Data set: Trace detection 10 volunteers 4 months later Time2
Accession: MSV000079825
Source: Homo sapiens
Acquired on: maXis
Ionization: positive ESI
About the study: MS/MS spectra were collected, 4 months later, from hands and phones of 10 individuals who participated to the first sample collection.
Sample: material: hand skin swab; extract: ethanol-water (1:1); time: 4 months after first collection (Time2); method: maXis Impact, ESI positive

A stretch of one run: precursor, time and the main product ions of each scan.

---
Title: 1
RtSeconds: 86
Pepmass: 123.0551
mass: [79.0205, 82.0223, 88.0167, 100.0356, 102.0301, 102.0944, 104.0117, 108.9880, 111.0394, 120.0295, 123.0550]
y: [34, 24, 30, 25, 18, 7, 29, 34, 32, 34, 100]

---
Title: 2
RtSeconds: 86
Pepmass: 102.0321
mass: [79.0159, 82.0223, 84.9628, 88.0220, 97.0279, 97.1093, 98.0234, 100.0307]
y: [92, 16, 9, 100, 50, 4, 12, 13]

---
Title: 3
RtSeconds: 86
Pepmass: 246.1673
mass: [85.0247, 85.1004, 110.0669, 129.0227, 140.0643, 141.0908, 152.9811, 172.0472, 183.0998, 187.0948, 196.0092, 200.7662, 211.8683, 211.9523, 215.0552, 217.0670, 226.1511, 246.1693]
y: [31, 21, 25, 28, 21, 22, 27, 33, 27, 29, 30, 28, 22, 31, 20, 24, 35, 100]

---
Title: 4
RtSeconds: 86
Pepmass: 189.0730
mass: [98.9933, 100.0396, 117.9562, 118.0666, 120.9580, 121.0368, 125.9892, 131.0471, 131.9715, 141.9977, 142.1329, 143.0717, 144.0810, 144.1162, 146.0597, 147.9486, 175.1177, 189.0720]
y: [14, 11, 12, 20, 11, 16, 13, 11, 14, 11, 12, 13, 21, 15, 100, 12, 13, 31]

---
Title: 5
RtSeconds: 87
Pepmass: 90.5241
mass: [79.0159, 87.9178, 88.0231, 88.5226, 90.5244]
y: [67, 21, 100, 19, 42]

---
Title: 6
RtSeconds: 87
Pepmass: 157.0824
mass: [86.0948, 95.0609, 97.0681, 101.0574, 111.0819, 114.9729, 116.9769, 119.0091, 126.0381, 137.0587, 139.9607, 147.0821, 157.0820]
y: [11, 11, 12, 14, 11, 10, 13, 10, 9, 9, 9, 12, 100]

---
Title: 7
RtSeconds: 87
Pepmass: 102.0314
mass: [79.0172, 82.0169, 84.9596, 87.9159, 88.0234, 91.0220, 97.0297, 100.0319]
y: [100, 11, 12, 13, 56, 10, 56, 18]

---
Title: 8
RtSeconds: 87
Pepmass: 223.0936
mass: [97.9702, 120.0818, 120.1037, 143.1217, 159.9712, 163.0343, 166.0848, 176.0592, 177.0984, 178.1038, 183.0039, 183.0994, 188.9985, 191.1442, 198.9599, 204.0564, 205.1097, 223.0956]
y: [21, 9, 8, 11, 17, 13, 22, 20, 18, 14, 21, 12, 16, 22, 17, 19, 21, 100]

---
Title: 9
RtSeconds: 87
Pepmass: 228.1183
mass: [77.0372, 101.9658, 114.0941, 115.0839, 118.0927, 119.9532, 127.1465, 142.9574, 163.1106, 181.0963, 183.1105, 183.1456, 186.9548, 195.1020, 201.0907, 209.1454, 211.1040, 228.1181]
y: [29, 29, 63, 44, 25, 33, 26, 32, 27, 34, 100, 27, 28, 33, 26, 29, 27, 77]

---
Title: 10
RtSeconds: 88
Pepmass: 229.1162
mass: [84.0498, 95.0841, 105.0678, 115.0326, 116.0853, 118.0844, 119.0828, 129.9694, 163.2046, 166.0826, 183.1131, 185.1197, 188.0639, 203.2157, 205.0412, 209.0503, 213.1303, 229.1195]
y: [24, 22, 21, 18, 19, 42, 19, 25, 21, 19, 59, 24, 18, 21, 19, 20, 18, 100]

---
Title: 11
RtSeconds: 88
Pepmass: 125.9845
mass: [84.9588, 106.0247, 115.0239, 118.0621, 124.0323, 124.0553, 125.9831]
y: [100, 71, 79, 54, 93, 61, 58]

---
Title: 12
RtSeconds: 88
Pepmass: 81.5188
mass: [79.0160, 79.5162]
y: [100, 38]

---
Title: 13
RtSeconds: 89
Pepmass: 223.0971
mass: [95.0822, 120.0810, 125.9129, 141.9642, 144.1090, 159.9669, 166.0849, 167.0998, 177.1011, 181.0855, 183.0979, 189.1325, 191.0313, 195.0546, 199.0637, 205.0839, 213.0809, 223.0934]
y: [17, 36, 23, 23, 21, 15, 18, 15, 17, 15, 16, 26, 23, 22, 15, 14, 19, 100]

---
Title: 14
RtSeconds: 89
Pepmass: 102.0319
mass: [78.9902, 79.0163, 79.9767, 80.0177, 84.9582, 88.0220, 88.9096, 90.8720, 91.0268, 95.0240, 97.0257]
y: [9, 87, 5, 15, 20, 100, 5, 6, 12, 6, 22]

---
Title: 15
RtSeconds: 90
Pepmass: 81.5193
mass: [79.0166]
y: [100]

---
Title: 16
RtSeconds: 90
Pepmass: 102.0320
mass: [79.0159, 79.1104, 80.0781, 82.0204, 84.9572, 87.9755, 88.0216, 88.0745, 91.0255, 91.0522, 93.9232, 97.0309, 100.0296]
y: [100, 13, 12, 20, 30, 22, 62, 4, 20, 11, 8, 69, 21]

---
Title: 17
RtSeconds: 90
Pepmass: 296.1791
mass: [83.0873, 126.1094, 181.0800, 183.0993, 185.0762, 185.1466, 187.0933, 193.0085, 197.0190, 205.1065, 208.0873, 213.0429, 230.9075, 232.9047, 261.0585, 263.9509, 267.0674, 277.2053]
y: [18, 21, 40, 100, 18, 15, 17, 16, 20, 22, 14, 17, 15, 17, 16, 15, 16, 17]

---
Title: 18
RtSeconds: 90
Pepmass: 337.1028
mass: [97.1131, 114.0910, 120.0795, 175.0701, 189.0886, 200.0728, 218.0981, 221.0649, 225.1039, 239.0312, 239.0743, 277.1357, 279.1272, 280.1622, 295.9452, 314.0658, 335.1725, 337.1024]
y: [34, 41, 41, 41, 45, 39, 37, 50, 40, 44, 48, 34, 53, 47, 45, 34, 57, 100]

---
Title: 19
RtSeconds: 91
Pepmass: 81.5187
mass: [79.0157]
y: [100]

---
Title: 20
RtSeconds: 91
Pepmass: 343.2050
mass: [139.0368, 163.0733, 181.0800, 182.0776, 183.0965, 184.1054, 185.1087, 223.0816, 229.0182, 233.0743, 244.0575, 253.0909, 254.8448, 265.0547, 323.0168, 325.1486, 326.1649, 327.2045]
y: [11, 36, 11, 13, 100, 21, 14, 11, 11, 12, 10, 14, 10, 11, 11, 12, 10, 14]

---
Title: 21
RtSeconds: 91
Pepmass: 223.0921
mass: [97.9937, 119.0523, 126.1519, 130.9991, 149.0240, 149.0532, 159.9712, 166.0859, 176.0669, 177.1043, 182.9822, 183.1078, 189.0667, 194.0163, 198.1324, 213.9706, 223.0942]
y: [21, 27, 3, 35, 28, 33, 30, 19, 29, 24, 28, 25, 22, 33, 19, 20, 100]

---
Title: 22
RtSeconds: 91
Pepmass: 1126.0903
mass: [146.0637, 188.0706, 189.0740, 205.0953, 206.0947, 208.0988, 210.0239, 251.0906, 538.5642, 542.8727, 610.9570, 740.7181, 762.4603, 768.0870, 789.7824, 801.4701, 922.0079, 924.0059]
y: [15, 84, 24, 100, 21, 10, 13, 10, 10, 12, 11, 11, 10, 11, 13, 16, 40, 10]

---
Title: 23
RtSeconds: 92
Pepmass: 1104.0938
mass: [181.0827, 183.0997, 184.0994, 184.1270, 185.1060, 316.0087, 435.9390, 521.3381, 596.4633, 643.7041, 645.8823, 653.6492, 781.8992, 835.4425, 872.0996, 895.3266, 944.9586, 1073.8456]
y: [15, 100, 12, 12, 12, 12, 14, 13, 9, 15, 8, 13, 13, 8, 12, 8, 9, 9]

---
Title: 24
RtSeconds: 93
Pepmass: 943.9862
mass: [183.1023, 357.9553, 442.4832, 481.5331, 506.5801, 541.1678, 610.4998, 672.5443, 686.9065, 707.9187, 749.9604, 753.1249, 760.9170, 762.4714, 770.0023, 837.7913, 838.0218, 943.9907]
y: [19, 22, 17, 16, 19, 20, 18, 22, 23, 31, 15, 15, 16, 17, 22, 15, 15, 100]

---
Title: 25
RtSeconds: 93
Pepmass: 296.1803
mass: [93.0649, 114.0166, 136.0770, 147.0747, 183.0965, 184.0995, 187.0444, 189.0722, 204.9726, 251.0213, 254.9910, 257.0417, 257.2444, 276.1361, 277.1159, 279.1306, 294.1164, 294.1778]
y: [14, 14, 11, 15, 100, 13, 15, 13, 11, 14, 12, 17, 15, 11, 12, 11, 16, 11]

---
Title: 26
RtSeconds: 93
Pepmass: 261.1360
mass: [86.0928, 87.0985, 125.0946, 130.0487, 132.1014, 139.0793, 156.0635, 159.0990, 180.0931, 183.0404, 183.0958, 197.1336, 230.1521, 240.0724, 243.0258, 244.1118, 245.0348, 261.1335]
y: [51, 48, 52, 38, 64, 39, 38, 46, 47, 37, 66, 50, 56, 43, 40, 39, 68, 100]

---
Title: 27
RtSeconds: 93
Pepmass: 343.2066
mass: [97.1053, 105.0371, 114.0846, 159.0768, 163.0799, 181.0479, 181.0854, 181.1068, 183.0998, 184.1001, 223.0668, 227.1727, 230.0464, 285.0201, 313.2094, 330.8833, 341.1487, 341.1581]
y: [11, 11, 12, 11, 12, 10, 12, 10, 100, 10, 11, 13, 12, 12, 10, 15, 12, 11]

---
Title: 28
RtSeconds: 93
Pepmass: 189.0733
mass: [118.0646, 119.0632, 125.0946, 132.0857, 133.9679, 139.0485, 143.0668, 144.0816, 145.0590, 145.0826, 146.0590, 147.0610, 153.0204, 170.0614, 171.0612, 173.9659, 179.0743, 189.0745]
y: [31, 17, 16, 16, 19, 16, 16, 34, 18, 19, 100, 31, 16, 23, 19, 17, 23, 44]

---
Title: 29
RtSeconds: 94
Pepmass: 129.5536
mass: [88.9471, 91.0257, 107.9846, 109.0399, 110.9728, 112.0742, 118.0445, 127.0567]
y: [62, 81, 34, 100, 84, 73, 71, 82]

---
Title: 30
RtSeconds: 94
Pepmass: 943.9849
mass: [259.0785, 283.9192, 315.1957, 466.7109, 485.9521, 486.0136, 501.1615, 603.2098, 615.1708, 702.0483, 713.0330, 744.0645, 753.3002, 793.3331, 893.4703, 941.4998, 941.9944, 943.9889]
y: [22, 18, 20, 25, 28, 21, 20, 19, 34, 23, 22, 31, 28, 28, 22, 26, 24, 100]
